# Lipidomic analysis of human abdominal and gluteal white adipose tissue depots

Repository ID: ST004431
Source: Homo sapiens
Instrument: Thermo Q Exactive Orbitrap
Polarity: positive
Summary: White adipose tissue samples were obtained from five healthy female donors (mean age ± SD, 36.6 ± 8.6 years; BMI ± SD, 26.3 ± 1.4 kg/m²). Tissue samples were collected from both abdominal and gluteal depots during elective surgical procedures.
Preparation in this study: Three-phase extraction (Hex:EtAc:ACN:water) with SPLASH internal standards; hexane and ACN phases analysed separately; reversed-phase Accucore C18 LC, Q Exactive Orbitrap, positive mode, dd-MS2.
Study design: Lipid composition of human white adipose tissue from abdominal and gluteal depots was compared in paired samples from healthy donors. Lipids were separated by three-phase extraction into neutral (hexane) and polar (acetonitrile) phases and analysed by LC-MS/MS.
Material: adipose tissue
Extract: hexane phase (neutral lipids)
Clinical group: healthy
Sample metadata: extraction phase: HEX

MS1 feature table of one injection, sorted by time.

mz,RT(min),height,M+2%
298.3474,16.25,1.4e5,-
736.7145,16.29,4.7e5,-
636.6300,16.29,3.7e5,-
857.6631,16.29,3.0e5,-
491.4107,16.29,2.1e5,-
829.6324,16.34,1.4e6,-
845.6061,16.34,5.2e5,-
885.7214,16.34,3.8e5,-
799.5607,16.34,1.4e5,-
880.7604,16.38,1.1e6,-
767.5620,16.38,8.3e5,-
909.6942,16.38,6.4e5,-
411.3473,16.38,5.5e5,-
736.5913,16.38,4.2e5,-
523.4729,16.38,3.0e5,-
273.2621,16.38,1.0e5,-
437.3630,16.43,8.1e5,-
806.6866,16.43,6.0e5,-
773.5460,16.43,2.8e5,-
782.6852,16.43,2.7e5,-
800.5641,16.43,2.6e5,-
956.7929,16.43,2.4e5,52
578.5236,16.43,2.2e5,-
845.7160,16.43,1.8e5,-
819.5908,16.47,1.4e6,-
780.6708,16.47,4.5e5,-
945.7523,16.47,2.4e5,-
940.7997,16.52,2.3e5,-
277.1288,16.52,1.7e5,-
729.5203,16.52,1.4e5,-
269.2116,16.56,5.5e5,-
859.6224,16.56,4.0e5,-
255.2323,16.56,1.3e5,-
843.6476,16.61,1.3e6,-
656.6322,16.61,6.9e5,-
824.7318,16.61,1.7e5,-
483.4094,16.61,1.7e5,-
835.6225,16.65,1.7e6,22
760.6458,16.65,8.5e5,-
843.7268,16.65,6.2e5,-
832.7028,16.65,5.6e5,-
369.8884,16.65,2.0e5,-
837.6617,16.65,1.7e5,-
702.8646,16.65,1.4e5,-
869.6638,16.70,1.3e6,-
833.6064,16.70,1.1e6,-
890.7251,16.70,8.9e5,-
876.7655,16.70,5.1e5,-
895.6809,16.70,3.9e5,-
885.6383,16.70,3.7e5,43
902.7808,16.70,3.5e5,-
907.7366,16.70,2.5e5,-
856.7059,16.70,2.3e5,-
311.9296,16.70,1.8e5,-
541.4736,16.70,1.7e5,-
811.6423,16.70,1.7e5,-
881.7208,16.74,4.9e5,-
686.2023,16.74,1.4e5,-
415.2731,16.74,1.1e5,-
745.5753,16.79,6.2e5,-
565.6038,16.79,2.8e5,-
536.4388,16.83,1.3e6,-
420.8857,16.83,5.0e5,-
719.5600,16.83,3.9e5,-
540.4700,16.83,3.6e5,-
797.6071,16.83,3.5e5,-
556.8610,16.83,2.8e5,-
855.7051,16.83,2.7e5,-
270.9781,16.83,2.0e5,-
302.1447,16.83,1.3e5,-
786.6618,16.88,7.7e5,-
650.6459,16.88,6.2e5,-
732.6171,16.88,5.9e5,-
672.6279,16.88,4.8e5,-
737.5755,16.88,4.7e5,-
515.8929,16.88,2.5e5,-
634.8773,16.88,2.2e5,-
587.5478,16.88,1.3e5,-
493.1228,16.88,1.3e5,-
478.8447,16.88,1.2e5,-
1054.2987,16.92,8.8e5,88
771.5913,16.92,6.4e5,-
624.8485,16.92,1.9e5,-
410.8570,16.92,1.7e5,-
417.3015,16.92,1.2e5,-
362.9268,16.97,7.8e5,-
921.6962,16.97,3.1e5,-
425.1353,16.97,2.3e5,-
685.4366,16.97,1.6e5,-
874.6901,16.97,1.6e5,-
766.6554,16.97,1.2e5,-
430.9147,17.01,9.6e5,-
327.0785,17.01,8.1e5,-
913.7513,17.01,7.1e5,-
498.9023,17.01,5.4e5,-
885.6943,17.01,4.7e5,-
939.7674,17.01,2.3e5,-
738.6252,17.01,1.3e5,-
283.1756,17.01,1.1e5,-
807.6487,17.06,9.1e5,13
913.6709,17.06,4.8e5,-
744.6546,17.06,3.3e5,-
259.1328,17.06,1.8e5,-
422.8825,17.06,1.7e5,-
280.1629,17.06,1.6e5,-
942.7547,17.10,1.1e6,-
861.6375,17.10,8.1e5,-
947.7104,17.10,5.3e5,-
352.8981,17.10,3.8e5,-
488.8735,17.10,3.5e5,-
329.0056,17.15,7.1e5,-
914.7476,17.15,3.6e5,-
294.9394,17.15,3.2e5,-
833.6604,17.15,3.0e5,-
888.6598,17.15,2.6e5,-
474.3797,17.15,1.6e5,-
882.7758,17.19,1.4e6,25
937.7254,17.19,8.7e5,26
887.7348,17.19,5.0e5,-
860.6841,17.19,2.2e5,-
760.2221,17.19,1.3e5,-
369.1256,17.24,5.3e5,-
850.7503,17.24,4.6e5,-
795.7233,17.24,4.0e5,-
857.7615,17.24,2.2e5,-
948.7721,17.24,2.1e5,-
911.7107,17.28,1.5e6,26
521.4573,17.28,1.4e6,-
738.6075,17.28,9.7e5,-
942.8102,17.28,5.5e5,-
721.6364,17.28,3.6e5,-
769.7036,17.28,3.2e5,-
685.4944,17.28,2.5e5,-
549.4885,17.32,1.2e6,-
831.6470,17.32,1.2e6,-
828.5934,17.32,4.9e5,-
573.4895,17.32,4.0e5,-
847.6218,17.32,3.8e5,-
879.5898,17.32,3.3e5,-
947.5768,17.32,2.7e5,-
312.2536,17.32,1.5e5,-
738.5927,17.37,1.7e6,-
863.6336,17.37,1.1e6,-
860.7332,17.37,1.1e6,-
738.7166,17.37,1.1e6,-
738.7502,17.37,5.3e5,-
601.5203,17.37,5.1e5,-
852.7092,17.37,4.1e5,-
801.5755,17.37,3.5e5,-
600.4684,17.37,1.7e5,-
465.3943,17.41,1.7e6,-
790.7692,17.41,1.4e6,-
495.4419,17.41,1.3e6,-
790.7524,17.41,1.1e6,-
782.6865,17.41,1.0e6,-
712.5798,17.41,9.4e5,-
547.4730,17.41,7.7e5,-
854.6090,17.41,4.8e5,-
853.6081,17.41,3.4e5,-
896.8152,17.41,3.4e5,-
939.7634,17.41,3.3e5,-
618.3495,17.41,2.4e5,-
973.5956,17.41,2.2e5,-
935.7657,17.41,2.0e5,-
854.7760,17.41,2.0e5,-
291.2534,17.41,2.0e5,-
869.7968,17.41,1.9e5,-
934.8066,17.46,1.5e6,-
577.5199,17.46,1.2e6,-
519.4417,17.46,1.1e6,-
930.8119,17.46,5.5e5,-
840.6419,17.46,3.9e5,-
799.6838,17.46,3.6e5,-
749.5632,17.46,3.6e5,-
327.3819,17.46,2.7e5,-
796.7318,17.46,2.0e5,-
764.6193,17.50,1.7e6,-
829.7119,17.50,1.5e6,-
491.4102,17.50,1.4e6,-
523.4730,17.50,1.3e6,-
821.6073,17.50,1.1e6,-
916.7420,17.50,9.2e5,-
575.5044,17.50,9.2e5,-
889.6514,17.50,8.6e5,-
827.5905,17.50,4.8e5,-
821.7286,17.50,3.9e5,-
354.2855,17.50,2.5e5,-
724.6124,17.50,1.9e5,-
852.7624,17.54,5.3e5,-
263.2372,17.54,2.9e5,-
933.8325,17.54,2.5e5,-
905.6081,17.54,2.5e5,-
949.7836,17.54,1.7e5,-
904.7949,17.59,1.5e6,-
880.7932,17.59,6.8e5,-
636.6661,17.59,4.5e5,-
816.5810,17.59,1.9e5,-
268.2121,17.59,1.7e5,-
863.6924,17.63,1.6e6,29
779.6183,17.63,9.6e5,-
